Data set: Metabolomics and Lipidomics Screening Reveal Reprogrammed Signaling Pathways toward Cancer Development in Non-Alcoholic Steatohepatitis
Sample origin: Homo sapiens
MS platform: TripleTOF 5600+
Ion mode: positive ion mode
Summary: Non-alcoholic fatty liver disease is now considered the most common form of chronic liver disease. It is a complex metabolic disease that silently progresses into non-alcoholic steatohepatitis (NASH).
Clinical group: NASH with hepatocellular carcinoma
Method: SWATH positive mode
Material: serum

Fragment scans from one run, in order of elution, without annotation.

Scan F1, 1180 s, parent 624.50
<peaks>
133.085 | 80
177.111 | 54
221.084 | 114
266.998 | 55
281.049 | 64
291.233 | 96
355.070 | 280
356.069 | 123
357.065 | 84
562.328 | 78
601.385 | 74
602.406 | 123
603.409 | 155
604.436 | 62
605.390 | 54
605.441 | 79
607.373 | 70
607.457 | 50
608.333 | 53
609.406 | 92
610.184 | 517
611.182 | 376
611.358 | 999
612.174 | 265
612.361 | 349
613.181 | 79
613.347 | 270
614.181 | 72
614.347 | 98
615.352 | 114
616.178 | 73
617.416 | 372
618.429 | 144
619.411 | 81
620.408 | 110
621.401 | 77
</peaks>

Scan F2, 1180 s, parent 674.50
<peaks>
89.060 | 33
133.084 | 45
177.110 | 48
291.234 | 45
341.019 | 75
355.069 | 54
429.084 | 73
562.321 | 69
639.464 | 68
651.317 | 64
653.485 | 33
654.313 | 36
655.283 | 46
655.383 | 999
655.506 | 52
656.380 | 577
656.488 | 193
657.387 | 238
657.496 | 105
658.378 | 125
659.375 | 59
660.408 | 63
661.436 | 251
662.345 | 41
662.441 | 141
663.227 | 47
663.430 | 150
664.444 | 88
665.452 | 71
666.451 | 165
667.313 | 33
667.468 | 41
669.381 | 44
671.381 | 41
</peaks>

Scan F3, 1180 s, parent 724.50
<peaks>
184.076 | 68
562.327 | 106
563.324 | 66
567.203 | 59
651.301 | 63
700.408 | 199
701.406 | 399
702.399 | 103
702.514 | 63
703.489 | 107
705.324 | 70
705.478 | 203
706.417 | 81
706.499 | 129
707.441 | 59
708.479 | 144
709.340 | 110
709.438 | 144
710.474 | 59
711.249 | 81
711.462 | 63
712.534 | 59
713.248 | 59
713.404 | 115
713.461 | 63
715.135 | 59
715.366 | 127
715.497 | 67
717.388 | 108
718.435 | 115
720.437 | 74
720.526 | 101
722.501 | 999
</peaks>

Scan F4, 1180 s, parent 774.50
<peaks>
133.087 | 117
184.072 | 172
279.222 | 87
281.048 | 94
353.227 | 92
503.127 | 86
503.241 | 90
562.333 | 240
563.322 | 106
731.175 | 97
751.425 | 99
752.476 | 130
752.523 | 98
753.520 | 173
756.488 | 142
758.226 | 317
759.204 | 149
759.465 | 148
760.232 | 186
760.495 | 136
761.380 | 99
761.450 | 148
761.604 | 86
762.203 | 124
763.476 | 371
765.406 | 149
765.466 | 87
766.398 | 125
766.529 | 999
767.540 | 504
769.456 | 169
771.473 | 199
772.226 | 94
772.258 | 87
772.570 | 137
772.641 | 87
</peaks>

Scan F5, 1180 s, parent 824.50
<peaks>
184.070 | 188
562.324 | 588
563.333 | 196
794.569 | 207
801.507 | 233
801.907 | 259
802.414 | 234
804.465 | 234
804.574 | 326
806.509 | 209
806.562 | 208
808.469 | 457
809.421 | 196
809.552 | 208
810.525 | 289
810.575 | 999
811.490 | 339
811.561 | 919
812.618 | 250
813.460 | 262
814.397 | 261
816.522 | 197
818.583 | 263
819.495 | 212
819.923 | 236
820.590 | 566
821.461 | 210
821.597 | 198
822.513 | 330
</peaks>

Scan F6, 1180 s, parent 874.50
<peaks>
459.300 | 339
546.476 | 198
562.326 | 346
563.329 | 246
586.504 | 310
604.487 | 270
644.459 | 215
680.404 | 205
720.358 | 245
776.349 | 236
783.417 | 339
837.478 | 490
851.533 | 479
853.509 | 249
854.575 | 445
854.619 | 266
854.685 | 212
855.556 | 999
856.521 | 285
856.579 | 284
857.531 | 356
857.720 | 319
858.426 | 248
861.515 | 411
861.996 | 249
862.586 | 426
863.404 | 409
864.614 | 734
865.524 | 269
865.611 | 464
866.539 | 304
868.560 | 270
869.564 | 252
870.576 | 430
871.410 | 250
872.381 | 216
</peaks>

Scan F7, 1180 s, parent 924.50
<peaks>
497.265 | 330
546.349 | 559
547.232 | 368
562.326 | 940
660.397 | 346
676.416 | 425
750.334 | 388
810.304 | 380
870.221 | 656
900.517 | 827
902.421 | 337
904.068 | 337
904.495 | 380
906.268 | 920
907.426 | 361
908.271 | 358
908.612 | 357
909.133 | 357
909.699 | 338
910.251 | 520
912.291 | 448
913.015 | 631
913.461 | 540
914.568 | 631
916.576 | 406
916.792 | 404
918.472 | 359
919.535 | 586
920.503 | 408
920.635 | 904
920.829 | 361
921.442 | 340
921.998 | 999
922.632 | 428
922.829 | 360
924.495 | 430
</peaks>

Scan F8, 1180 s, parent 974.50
<peaks>
298.355 | 249
527.331 | 211
536.195 | 242
546.341 | 477
547.226 | 307
562.337 | 999
563.332 | 375
900.203 | 414
902.196 | 235
912.170 | 358
951.524 | 244
952.243 | 305
952.634 | 546
953.533 | 282
955.318 | 242
956.407 | 283
956.637 | 242
957.196 | 242
957.601 | 323
958.201 | 323
958.602 | 224
959.414 | 283
961.973 | 243
962.196 | 306
962.582 | 284
963.618 | 346
964.141 | 284
966.178 | 284
966.517 | 609
968.984 | 325
970.674 | 574
970.828 | 285
971.000 | 325
</peaks>

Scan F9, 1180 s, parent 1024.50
<peaks>
546.359 | 644
559.295 | 247
562.330 | 999
563.201 | 709
563.333 | 360
567.330 | 497
583.286 | 211
962.192 | 216
1001.813 | 294
1002.733 | 461
1003.480 | 352
1003.631 | 330
1004.491 | 294
1004.609 | 203
1005.512 | 331
1006.625 | 184
1006.681 | 258
1007.594 | 296
1008.469 | 258
1009.716 | 204
1010.619 | 333
1010.736 | 184
1011.720 | 223
1012.110 | 184
1013.013 | 223
1013.643 | 185
1014.575 | 259
1015.314 | 222
1015.685 | 222
1016.689 | 316
1016.918 | 296
1018.633 | 689
1019.505 | 224
1019.612 | 205
1020.691 | 259
1021.486 | 185
</peaks>

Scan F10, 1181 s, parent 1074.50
<peaks>
298.347 | 441
546.354 | 253
547.249 | 266
562.349 | 484
1050.604 | 205
1052.564 | 205
1052.688 | 246
1053.584 | 288
1053.935 | 205
1054.338 | 205
1054.380 | 205
1054.700 | 454
1056.256 | 247
1056.573 | 311
1057.523 | 329
1058.005 | 206
1058.502 | 311
1059.191 | 371
1060.120 | 206
1060.727 | 371
1061.526 | 457
1061.886 | 371
1062.452 | 561
1067.960 | 999
1068.697 | 292
1068.987 | 871
1069.571 | 250
1069.943 | 291
1070.676 | 207
1070.809 | 438
1071.480 | 207
</peaks>

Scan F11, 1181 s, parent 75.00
<peaks>
51.023 | 60
53.002 | 110
53.038 | 79
55.052 | 109
56.050 | 26
58.066 | 46
59.048 | 999
60.050 | 138
60.080 | 63
60.356 | 22
61.029 | 134
65.039 | 28
67.047 | 37
69.044 | 194
70.064 | 100
72.044 | 30
72.080 | 51
73.062 | 27
</peaks>

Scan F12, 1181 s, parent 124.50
<peaks>
51.022 | 61
55.018 | 60
55.052 | 76
58.030 | 65
58.064 | 479
59.049 | 409
59.072 | 236
65.038 | 515
66.041 | 68
67.050 | 113
69.068 | 76
70.065 | 65
72.081 | 180
73.064 | 469
77.038 | 219
79.054 | 246
80.049 | 63
83.083 | 81
89.058 | 84
91.053 | 175
93.032 | 136
93.057 | 133
103.052 | 75
107.069 | 114
108.083 | 143
109.011 | 81
109.101 | 55
110.059 | 96
114.090 | 140
116.070 | 76
118.085 | 999
119.085 | 82
120.080 | 62
121.028 | 597
121.097 | 97
122.094 | 195
</peaks>

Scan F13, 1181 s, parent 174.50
<peaks>
55.055 | 114
59.050 | 134
65.039 | 163
71.052 | 103
73.065 | 265
89.062 | 112
91.056 | 103
93.068 | 168
102.092 | 140
105.070 | 104
107.051 | 109
107.086 | 134
109.102 | 102
115.054 | 116
117.057 | 110
121.029 | 115
123.112 | 101
128.064 | 119
130.070 | 115
133.067 | 230
135.044 | 232
135.102 | 166
149.024 | 600
150.028 | 168
150.124 | 124
151.109 | 119
157.093 | 122
158.094 | 112
158.154 | 999
159.159 | 110
161.101 | 115
162.109 | 227
163.042 | 196
163.126 | 160
171.151 | 160
172.105 | 123
</peaks>

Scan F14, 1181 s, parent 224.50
<peaks>
57.070 | 95
59.048 | 87
67.053 | 85
69.069 | 90
73.065 | 90
93.070 | 82
95.087 | 93
107.087 | 88
111.117 | 151
119.048 | 95
119.087 | 81
121.028 | 87
129.065 | 248
145.095 | 167
147.080 | 113
147.121 | 81
149.024 | 999
150.026 | 101
155.070 | 83
159.064 | 133
161.093 | 114
165.057 | 95
177.056 | 109
185.152 | 94
187.116 | 91
193.155 | 103
195.121 | 92
205.160 | 650
206.161 | 126
207.173 | 96
214.091 | 98
215.128 | 86
217.108 | 193
219.176 | 193
220.181 | 259
221.155 | 130
</peaks>

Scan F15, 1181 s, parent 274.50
<peaks>
57.070 | 46
60.081 | 28
74.097 | 65
121.029 | 34
149.024 | 999
150.027 | 158
205.088 | 105
256.303 | 52
270.283 | 30
</peaks>

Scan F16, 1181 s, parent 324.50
<peaks>
91.052 | 79
107.048 | 296
112.895 | 75
119.084 | 84
133.094 | 77
145.098 | 84
147.079 | 322
149.024 | 98
149.058 | 417
151.099 | 74
163.074 | 105
181.085 | 999
182.089 | 126
186.220 | 145
197.926 | 78
237.149 | 701
238.150 | 97
275.200 | 99
279.229 | 95
281.245 | 115
293.212 | 153
295.227 | 206
296.232 | 91
300.353 | 664
301.140 | 361
304.300 | 274
305.266 | 102
307.224 | 81
309.229 | 176
310.238 | 236
311.249 | 86
313.267 | 74
317.113 | 412
319.228 | 75
319.276 | 120
321.223 | 87
</peaks>

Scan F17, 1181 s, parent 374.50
<peaks>
112.894 | 158
129.055 | 171
133.101 | 150
135.116 | 173
147.072 | 179
149.023 | 848
161.129 | 179
163.075 | 178
185.081 | 138
266.995 | 172
301.258 | 142
305.248 | 180
317.248 | 259
319.263 | 476
320.267 | 157
329.248 | 291
331.260 | 415
332.265 | 139
343.262 | 480
344.268 | 177
347.259 | 320
349.288 | 275
350.278 | 153
353.266 | 399
355.067 | 281
355.264 | 215
357.260 | 289
358.256 | 137
361.271 | 469
363.305 | 182
368.309 | 223
369.237 | 187
371.106 | 236
371.233 | 175
371.294 | 999
372.295 | 385
</peaks>

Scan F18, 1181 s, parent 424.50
<peaks>
95.084 | 205
133.098 | 202
149.025 | 220
161.132 | 297
185.121 | 185
265.208 | 189
279.235 | 300
341.285 | 202
347.320 | 231
359.296 | 356
371.295 | 657
373.297 | 352
383.296 | 388
385.308 | 246
387.323 | 340
389.319 | 279
391.310 | 450
401.302 | 999
402.304 | 224
403.227 | 237
403.326 | 635
404.323 | 199
405.241 | 209
405.337 | 393
406.274 | 263
407.280 | 212
409.298 | 492
411.325 | 458
413.267 | 190
413.337 | 329
415.294 | 292
417.248 | 263
417.309 | 188
419.315 | 793
420.324 | 301
421.333 | 506
</peaks>

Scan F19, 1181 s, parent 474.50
<peaks>
277.218 | 273
279.233 | 349
341.020 | 393
385.311 | 292
387.329 | 207
401.324 | 490
403.325 | 396
405.333 | 256
411.326 | 286
413.341 | 217
419.320 | 341
421.336 | 404
427.321 | 300
429.093 | 318
429.335 | 659
430.340 | 226
431.354 | 282
437.331 | 318
439.344 | 201
445.121 | 405
445.333 | 699
447.349 | 824
448.353 | 253
449.358 | 419
451.345 | 226
455.345 | 247
457.233 | 546
459.267 | 212
459.313 | 258
461.320 | 978
462.329 | 319
463.342 | 999
464.341 | 299
465.349 | 643
467.355 | 219
471.346 | 270
</peaks>

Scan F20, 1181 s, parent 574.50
<peaks>
133.084 | 82
223.166 | 79
279.231 | 65
291.233 | 119
447.262 | 72
501.393 | 74
503.252 | 189
517.379 | 94
519.401 | 333
520.410 | 117
525.259 | 80
533.386 | 62
535.397 | 95
550.628 | 128
551.356 | 168
553.311 | 90
555.363 | 113
557.375 | 105
559.399 | 240
560.292 | 77
560.390 | 87
561.350 | 188
562.327 | 999
563.217 | 84
563.329 | 557
564.212 | 62
564.331 | 262
565.345 | 130
566.332 | 83
567.326 | 450
568.286 | 70
568.330 | 153
569.326 | 194
569.434 | 70
571.339 | 237
572.350 | 90
</peaks>

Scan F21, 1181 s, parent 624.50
<peaks>
133.085 | 69
221.084 | 92
267.000 | 56
281.050 | 84
291.229 | 80
295.105 | 62
355.068 | 281
356.071 | 104
357.069 | 75
546.354 | 59
601.278 | 53
601.400 | 93
602.416 | 71
603.453 | 54
604.383 | 74
605.356 | 72
605.429 | 70
606.374 | 71
609.383 | 69
609.442 | 50
610.189 | 501
611.186 | 296
611.357 | 999
612.181 | 252
612.364 | 407
613.189 | 136
613.348 | 254
614.355 | 87
615.359 | 88
616.181 | 56
617.426 | 314
618.423 | 127
619.410 | 87
620.423 | 78
621.404 | 105
622.403 | 60
</peaks>

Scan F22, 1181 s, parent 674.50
<peaks>
133.082 | 38
177.111 | 38
291.231 | 54
341.015 | 42
355.070 | 49
429.092 | 83
430.090 | 46
600.467 | 36
617.423 | 45
651.365 | 37
651.427 | 64
653.400 | 44
655.156 | 41
655.382 | 999
656.382 | 406
656.489 | 263
657.379 | 273
657.498 | 108
658.374 | 63
658.483 | 68
659.389 | 63
659.449 | 42
660.387 | 96
660.471 | 38
661.428 | 328
662.341 | 37
662.437 | 129
663.426 | 145
664.413 | 75
665.434 | 124
666.459 | 117
667.473 | 55
671.459 | 40
</peaks>

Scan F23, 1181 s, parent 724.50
<peaks>
133.086 | 57
184.075 | 132
562.334 | 62
693.455 | 68
700.413 | 318
701.202 | 76
701.402 | 406
702.410 | 218
703.547 | 84
704.429 | 58
704.640 | 73
705.331 | 58
705.496 | 150
708.454 | 73
709.422 | 100
710.391 | 81
710.495 | 69
711.406 | 96
712.491 | 73
713.320 | 69
714.118 | 69
715.303 | 69
716.404 | 66
717.398 | 100
718.492 | 69
719.404 | 58
720.413 | 120
720.532 | 132
721.444 | 54
721.602 | 62
722.511 | 999
</peaks>

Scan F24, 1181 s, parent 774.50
<peaks>
133.088 | 119
281.052 | 133
472.559 | 125
562.324 | 136
752.534 | 223
753.506 | 247
754.500 | 143
755.128 | 119
756.537 | 134
757.339 | 120
758.233 | 483
758.456 | 119
759.231 | 467
759.510 | 172
759.589 | 135
760.210 | 211
760.572 | 180
761.228 | 120
761.580 | 120
762.215 | 219
762.549 | 180
765.401 | 150
766.541 | 999
767.532 | 462
768.541 | 129
768.607 | 135
769.100 | 120
769.540 | 128
770.503 | 150
771.508 | 137
</peaks>

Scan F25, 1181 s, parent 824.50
<peaks>
355.074 | 210
562.334 | 442
563.333 | 327
567.521 | 304
575.501 | 228
771.074 | 191
801.335 | 239
801.459 | 269
803.537 | 330
804.588 | 209
805.477 | 329
807.374 | 272
809.473 | 226
810.559 | 999
811.557 | 515
812.566 | 197
812.629 | 271
813.369 | 361
813.527 | 210
814.622 | 241
815.561 | 409
816.554 | 301
817.426 | 211
817.547 | 212
817.666 | 365
819.567 | 212
820.573 | 410
821.416 | 183
822.495 | 242
</peaks>

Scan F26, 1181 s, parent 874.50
<peaks>
475.293 | 258
505.315 | 342
547.249 | 395
562.325 | 988
563.351 | 361
606.495 | 457
613.490 | 376
662.420 | 391
664.424 | 392
675.416 | 265
720.373 | 453
734.359 | 415
736.354 | 277
852.554 | 545
854.409 | 444
854.554 | 571
854.624 | 423
855.602 | 769
856.513 | 346
856.546 | 300
857.036 | 544
860.541 | 396
861.594 | 398
862.481 | 397
863.567 | 298
864.500 | 400
864.615 | 999
865.495 | 399
865.611 | 649
866.570 | 377
867.319 | 451
867.562 | 451
868.477 | 376
870.431 | 448
870.580 | 702
871.496 | 349
</peaks>

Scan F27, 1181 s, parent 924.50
<peaks>
503.186 | 321
509.264 | 484
525.247 | 293
546.352 | 519
562.326 | 526
564.351 | 375
637.196 | 403
694.401 | 334
738.360 | 386
752.345 | 370
776.362 | 419
877.339 | 706
901.542 | 501
904.123 | 379
904.495 | 379
906.209 | 359
906.587 | 380
907.295 | 359
908.252 | 999
908.630 | 621
909.256 | 478
909.647 | 453
910.596 | 455
911.591 | 429
913.495 | 572
915.527 | 311
916.540 | 483
918.595 | 718
919.518 | 526
920.550 | 287
920.660 | 411
920.932 | 383
921.219 | 479
922.032 | 722
922.528 | 431
922.666 | 287
</peaks>

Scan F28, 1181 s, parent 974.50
<peaks>
487.319 | 229
499.277 | 256
506.339 | 231
507.315 | 311
535.335 | 238
546.355 | 418
547.242 | 322
562.328 | 806
563.223 | 245
563.320 | 424
564.344 | 315
692.365 | 241
694.372 | 228
694.409 | 241
862.997 | 219
900.188 | 362
952.596 | 250
952.823 | 212
953.436 | 213
958.157 | 268
960.858 | 375
961.660 | 319
962.182 | 231
963.578 | 999
966.529 | 213
966.706 | 286
967.592 | 249
969.473 | 214
971.211 | 285
971.607 | 286
972.660 | 250
</peaks>

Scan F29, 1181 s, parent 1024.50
<peaks>
112.897 | 224
503.285 | 205
546.352 | 553
547.229 | 522
547.363 | 382
562.328 | 999
563.215 | 280
563.321 | 546
564.215 | 250
564.328 | 248
565.315 | 279
1001.468 | 206
1001.569 | 208
1001.647 | 372
1002.604 | 249
1002.672 | 248
1004.599 | 208
1005.189 | 248
1005.506 | 228
1005.610 | 207
1005.710 | 479
1008.680 | 207
1009.684 | 356
1011.167 | 314
1011.548 | 207
1011.662 | 270
1011.795 | 373
1014.250 | 314
1015.571 | 669
1016.612 | 250
1016.999 | 566
1018.662 | 291
1019.581 | 273
1021.603 | 315
1022.594 | 210
</peaks>

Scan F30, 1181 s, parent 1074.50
<peaks>
112.895 | 113
298.345 | 405
525.283 | 98
546.361 | 231
562.323 | 999
563.215 | 117
563.337 | 202
613.350 | 132
623.225 | 124
1051.579 | 332
1052.152 | 114
1053.661 | 127
1054.632 | 355
1054.792 | 114
1056.302 | 137
1058.093 | 137
1058.612 | 160
1059.541 | 275
1062.622 | 231
1063.502 | 115
1063.617 | 138
1064.708 | 184
1065.392 | 139
1065.646 | 161
1067.522 | 115
1067.586 | 161
1067.986 | 255
1068.549 | 138
1068.792 | 138
1068.976 | 381
1069.558 | 161
1069.989 | 161
1071.563 | 207
1072.516 | 277
</peaks>

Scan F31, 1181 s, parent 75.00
<peaks>
51.019 | 40
53.001 | 135
53.037 | 55
55.052 | 63
59.048 | 999
60.044 | 81
60.080 | 20
61.028 | 172
65.036 | 24
67.054 | 32
69.045 | 130
70.062 | 137
72.079 | 36
73.063 | 33
</peaks>

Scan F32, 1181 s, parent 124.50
<peaks>
55.054 | 89
56.051 | 70
58.064 | 699
59.049 | 454
59.071 | 242
64.926 | 85
65.038 | 602
66.040 | 71
67.053 | 157
69.070 | 78
70.066 | 104
72.080 | 182
73.063 | 433
77.038 | 186
78.040 | 91
79.052 | 144
80.051 | 76
89.058 | 72
91.052 | 249
93.034 | 107
93.057 | 169
100.075 | 73
103.055 | 78
106.065 | 79
107.051 | 93
107.078 | 84
108.078 | 262
109.008 | 89
114.092 | 114
115.052 | 170
118.085 | 999
119.088 | 107
120.081 | 75
121.028 | 486
121.087 | 132
122.098 | 170
</peaks>

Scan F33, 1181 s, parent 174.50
<peaks>
59.049 | 176
65.038 | 105
73.064 | 186
77.038 | 128
79.054 | 137
91.054 | 140
93.060 | 107
102.089 | 194
107.047 | 145
107.074 | 103
109.063 | 116
115.054 | 106
116.066 | 100
118.069 | 141
120.083 | 115
121.028 | 187
128.065 | 95
129.069 | 144
132.076 | 139
133.066 | 135
133.102 | 114
135.045 | 295
135.105 | 198
141.078 | 95
143.083 | 126
149.024 | 999
150.031 | 147
152.065 | 98
153.090 | 96
157.092 | 179
158.096 | 224
158.155 | 983
159.157 | 133
162.113 | 263
163.039 | 158
163.125 | 190
</peaks>

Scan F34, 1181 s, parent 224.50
<peaks>
69.069 | 86
77.038 | 90
81.069 | 97
91.054 | 153
93.069 | 150
95.083 | 98
105.069 | 100
111.116 | 89
119.085 | 130
121.028 | 155
128.063 | 82
129.068 | 115
135.117 | 82
137.095 | 93
141.002 | 105
145.101 | 126
147.115 | 97
149.023 | 999
149.132 | 80
150.027 | 98
151.106 | 80
159.068 | 203
163.104 | 80
173.089 | 133
175.150 | 117
177.057 | 147
177.128 | 157
203.147 | 165
205.159 | 867
206.161 | 214
207.171 | 128
209.157 | 94
217.109 | 133
219.175 | 203
220.184 | 344
222.112 | 113
</peaks>

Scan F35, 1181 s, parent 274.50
<peaks>
57.069 | 53
74.096 | 79
121.027 | 44
149.022 | 999
150.026 | 166
205.085 | 55
256.298 | 29
</peaks>

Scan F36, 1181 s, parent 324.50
<peaks>
57.069 | 95
69.069 | 74
81.068 | 81
91.053 | 81
95.085 | 115
107.048 | 311
109.098 | 79
111.114 | 87
112.893 | 170
147.079 | 155
149.058 | 461
151.100 | 79
181.084 | 999
182.087 | 141
186.220 | 294
199.168 | 83
237.148 | 521
238.149 | 74
277.213 | 81
279.111 | 82
279.238 | 81
281.247 | 149
289.259 | 97
291.226 | 98
293.214 | 103
295.221 | 126
300.352 | 599
301.141 | 230
304.299 | 235
307.246 | 143
310.236 | 262
311.236 | 126
317.113 | 336
318.118 | 92
319.264 | 82
321.240 | 75
</peaks>

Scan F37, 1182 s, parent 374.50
<peaks>
95.086 | 178
129.056 | 176
133.098 | 173
149.025 | 999
163.077 | 310
241.188 | 229
259.186 | 321
267.002 | 169
279.235 | 157
305.251 | 164
313.253 | 158
317.252 | 225
319.263 | 428
321.271 | 226
329.246 | 391
331.265 | 378
333.279 | 205
339.263 | 203
341.100 | 156
343.262 | 590
347.262 | 544
349.286 | 276
350.299 | 171
353.260 | 379
355.078 | 358
355.264 | 260
357.272 | 376
361.274 | 330
363.312 | 215
365.208 | 224
365.270 | 202
366.274 | 162
369.235 | 171
371.228 | 151
371.295 | 966
372.301 | 334
</peaks>

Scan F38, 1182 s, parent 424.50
<peaks>
133.099 | 183
161.131 | 158
171.125 | 173
185.122 | 160
221.155 | 168
279.232 | 317
347.309 | 221
355.266 | 212
359.289 | 274
371.297 | 505
373.299 | 331
383.293 | 281
385.314 | 299
387.327 | 324
389.323 | 274
391.323 | 345
392.319 | 215
401.300 | 999
402.311 | 168
403.321 | 462
405.247 | 277
405.331 | 322
406.280 | 227
407.333 | 206
409.319 | 234
411.324 | 333
413.268 | 208
413.338 | 232
414.312 | 209
417.248 | 194
419.245 | 165
419.319 | 604
420.321 | 219
421.334 | 438
422.338 | 160
</peaks>

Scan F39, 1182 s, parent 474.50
<peaks>
147.066 | 227
221.084 | 224
277.213 | 219
279.229 | 367
341.015 | 553
391.333 | 283
401.327 | 251
403.322 | 295
405.334 | 209
411.324 | 400
419.323 | 301
421.325 | 341
427.322 | 393
429.089 | 408
429.334 | 607
431.349 | 282
437.333 | 231
439.334 | 248
445.124 | 477
445.330 | 660
447.345 | 792
448.350 | 300
449.360 | 349
452.348 | 251
457.232 | 545
457.286 | 216
458.239 | 255
459.307 | 698
461.320 | 965
462.329 | 279
463.339 | 999
464.345 | 211
465.310 | 315
465.356 | 478
466.354 | 217
471.344 | 321
</peaks>

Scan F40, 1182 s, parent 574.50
<peaks>
133.084 | 106
223.169 | 74
291.231 | 114
501.394 | 87
503.250 | 203
504.251 | 75
517.389 | 73
519.401 | 346
520.404 | 120
525.253 | 138
535.393 | 78
543.398 | 78
550.637 | 94
551.326 | 131
551.391 | 135
553.396 | 120
555.363 | 132
557.376 | 115
558.396 | 102
559.289 | 139
559.395 | 329
560.408 | 116
561.312 | 95
562.326 | 999
562.417 | 88
563.227 | 162
563.334 | 506
563.421 | 88
564.330 | 377
565.333 | 218
567.328 | 666
568.332 | 201
569.331 | 165
570.326 | 82
571.341 | 250
572.333 | 110
</peaks>
